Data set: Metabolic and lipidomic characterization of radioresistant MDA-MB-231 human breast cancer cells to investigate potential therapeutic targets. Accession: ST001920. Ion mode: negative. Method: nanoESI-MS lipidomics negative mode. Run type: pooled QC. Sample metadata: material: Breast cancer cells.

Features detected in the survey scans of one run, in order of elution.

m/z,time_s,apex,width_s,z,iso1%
1067.3,43,3.1e3,8,-,-
598.1,43,3.0e3,6,-,-
1061.3,43,2.4e3,7,-,-
777.6,43,2.3e3,2,-,-
553.0,43,2.1e3,3,-,-
620.2,43,2.1e3,9,-,-
640.9,43,2.1e3,8,-,-
814.2,43,1.9e3,1,-,-
842.3,43,1.7e3,2,-,-
837.1,43,1.7e3,1,-,-
535.6,43,4.3e3,1,-,-
580.4,43,4.0e3,3,-,-
774.4,43,3.3e3,4,-,-
569.3,43,3.0e3,2,-,-
831.4,43,2.9e3,8,-,-
615.0,43,2.7e3,4,-,-
628.2,43,2.0e3,5,-,-
1054.8,43,2.0e3,1,-,-
604.6,43,1.7e3,3,-,-
1092.9,43,1.7e3,1,-,-
870.5,43,1.7e3,1,1,73
538.6,43,3.8e3,2,-,-
626.1,43,2.6e3,7,-,-
1042.4,43,2.4e3,8,-,-
633.9,43,2.3e3,6,-,-
777.5,43,2.2e3,6,-,-
890.6,43,1.8e3,4,-,-
508.2,43,1.8e3,2,-,-
1111.7,43,1.6e3,1,-,-
763.5,43,1.6e3,4,-,-
759.2,44,4.2e3,4,-,-
1039.1,44,3.0e3,10,-,-
1060.2,44,3.0e3,4,-,-
838.5,44,2.5e3,6,-,-
766.4,44,2.5e3,3,-,-
1059.6,44,1.8e3,2,-,-
1071.7,44,1.7e3,2,-,-
700.5,44,1.6e3,1,-,-
607.0,44,4.5e3,9,-,-
581.3,44,3.4e3,8,-,-
749.5,44,3.0e3,6,-,-
1014.4,44,2.7e3,8,-,-
1013.5,44,2.3e3,9,-,-
622.1,44,2.3e3,12,-,-
862.5,44,2.2e3,4,-,-
1030.5,44,2.1e3,3,-,-
1015.7,44,2.0e3,3,-,-
1035.4,44,1.9e3,1,-,-
1014.2,44,1.8e3,1,-,-
816.6,44,1.8e3,3,-,-
595.9,44,3.9e3,1,-,-
817.5,44,2.4e3,8,-,-
638.1,44,2.3e3,7,-,-
625.0,44,2.1e3,5,-,-
484.4,44,1.8e3,3,-,-
841.4,44,1.8e3,2,-,-
869.7,44,1.7e3,2,-,-
558.5,44,4.8e3,4,-,-
509.4,44,4.1e3,1,-,-
719.6,44,3.8e3,8,-,-
784.8,44,3.2e3,1,-,-
750.5,44,3.2e3,3,-,-
1068.1,44,2.9e3,8,-,-
716.7,44,2.6e3,2,1,54
883.6,44,2.3e3,5,-,-
731.9,44,2.0e3,2,-,-
816.1,44,2.0e3,2,-,-
601.0,44,1.8e3,5,-,-
1058.4,44,1.7e3,3,1,84
718.6,44,4.3e3,5,-,-
1086.5,44,2.6e3,5,1,88
1039.6,44,2.4e3,5,-,-
649.0,44,2.0e3,2,-,-
551.7,44,2.0e3,2,-,-
813.4,44,1.9e3,1,-,-
733.3,44,1.9e3,6,-,-
744.7,44,1.8e3,2,-,-
607.9,44,4.7e3,7,-,-
552.0,44,3.4e3,4,-,-
775.5,44,3.1e3,5,-,-
833.7,44,2.9e3,11,-,-
834.6,44,2.8e3,3,-,-
557.6,44,2.7e3,3,-,-
1039.9,44,2.2e3,2,-,-
627.2,44,2.2e3,1,-,-
812.4,44,2.2e3,4,-,-
639.4,44,2.1e3,3,-,-
1044.2,44,2.1e3,1,-,-
619.3,44,2.0e3,6,-,-
772.4,44,1.6e3,1,-,-
567.1,44,4.5e3,5,-,-
606.3,44,3.8e3,9,-,-
790.1,44,3.4e3,2,-,-
534.0,44,3.3e3,5,-,-
1068.9,44,2.8e3,11,-,-
618.3,44,2.5e3,2,-,-
721.5,44,2.4e3,7,-,-
589.7,44,2.3e3,1,-,-
750.7,44,2.3e3,2,-,-
884.7,44,2.0e3,1,-,-
1076.9,44,2.0e3,2,-,-
643.2,44,1.7e3,3,-,-
817.8,44,1.6e3,1,-,-
604.0,44,1.6e3,2,-,-
590.1,44,4.2e3,7,-,-
758.3,44,4.1e3,6,-,-
596.8,44,3.7e3,5,-,-
819.4,44,3.6e3,3,-,-
783.4,44,2.7e3,1,-,-
549.2,44,2.6e3,12,-,-
1059.1,44,2.3e3,3,-,-
636.0,44,2.0e3,8,-,-
1069.0,44,1.9e3,1,-,-
621.8,44,1.8e3,4,-,-
656.0,44,1.8e3,4,-,-
1035.8,44,1.6e3,3,-,-
597.3,45,3.6e3,27,-,-
806.6,45,3.5e3,15,-,-
510.0,45,2.6e3,9,-,-
911.6,45,2.2e3,1,1,58
628.3,45,2.1e3,3,-,-
508.1,45,2.0e3,2,-,-
862.1,45,1.7e3,2,-,-
540.1,45,3.3e3,6,-,-
616.7,45,3.1e3,5,-,-
791.4,45,2.8e3,7,-,-
792.3,45,2.5e3,6,-,-
764.4,45,2.1e3,3,-,-
1087.4,45,1.9e3,4,-,-
618.9,45,1.9e3,8,-,-
605.7,45,1.9e3,3,-,-
1056.5,45,1.7e3,3,1,89
580.1,45,4.1e3,9,-,-
783.7,45,3.6e3,6,-,-
833.6,45,3.0e3,9,-,-
1041.9,45,2.9e3,23,-,-
577.5,45,2.8e3,1,-,-
1062.4,45,2.6e3,5,-,-
511.7,45,2.2e3,4,-,-
762.5,45,2.1e3,2,-,-
553.1,45,2.0e3,6,-,-
626.5,45,1.9e3,2,-,-
802.5,45,1.8e3,1,-,-
784.9,45,4.1e3,2,-,-
592.8,45,2.6e3,3,-,-
746.6,45,2.6e3,5,-,-
889.6,45,2.5e3,5,-,-
812.3,45,2.5e3,11,1,62
804.5,45,2.4e3,13,-,-
883.7,45,2.2e3,1,-,-
1043.4,45,2.0e3,3,1,105
657.0,45,2.0e3,2,-,-
1090.5,45,1.9e3,5,-,-
1084.5,45,1.8e3,1,1,102
639.1,45,1.8e3,4,-,-
874.8,45,1.6e3,2,-,-
772.6,45,1.6e3,2,-,-
861.7,45,4.0e3,5,-,-
816.4,45,3.6e3,4,-,-
762.4,45,3.3e3,7,-,-
1037.5,45,3.3e3,2,-,-
592.6,45,3.3e3,1,-,-
511.3,45,3.0e3,1,-,-
576.4,45,3.0e3,2,-,-
1064.5,45,2.7e3,5,1,103
889.6,45,2.4e3,4,1,68
745.6,45,2.2e3,4,-,-
1014.7,45,2.0e3,1,-,-
779.6,45,1.8e3,1,-,-
809.0,45,4.7e3,8,-,-
1065.9,45,2.9e3,3,-,-
484.2,45,2.3e3,9,-,-
774.7,45,2.3e3,1,-,-
644.0,45,1.9e3,4,-,-
837.2,45,1.7e3,4,-,-
538.0,45,4.7e3,8,-,-
832.7,45,3.6e3,6,-,-
615.0,45,2.7e3,5,-,-
883.4,45,2.3e3,3,-,-
621.2,45,2.2e3,3,-,-
857.5,45,1.9e3,4,-,-
793.4,45,1.7e3,3,-,-
604.2,45,1.6e3,2,-,-
567.1,45,4.7e3,8,-,-
593.2,45,4.5e3,7,-,-
835.5,45,4.4e3,4,-,-
580.5,45,3.7e3,3,-,-
819.3,45,3.4e3,1,-,-
750.6,45,3.0e3,1,1,60
873.5,45,2.1e3,1,-,-
1088.1,45,2.0e3,6,1,92
623.7,45,1.9e3,6,-,-
524.3,45,1.8e3,1,-,-
1028.4,45,1.8e3,2,-,-
809.6,46,3.8e3,8,1,82
630.6,46,2.9e3,13,-,-
1068.2,46,2.8e3,4,-,-
600.7,46,1.8e3,1,-,-
661.1,46,1.7e3,1,-,-
1062.5,46,2.7e3,12,-,-
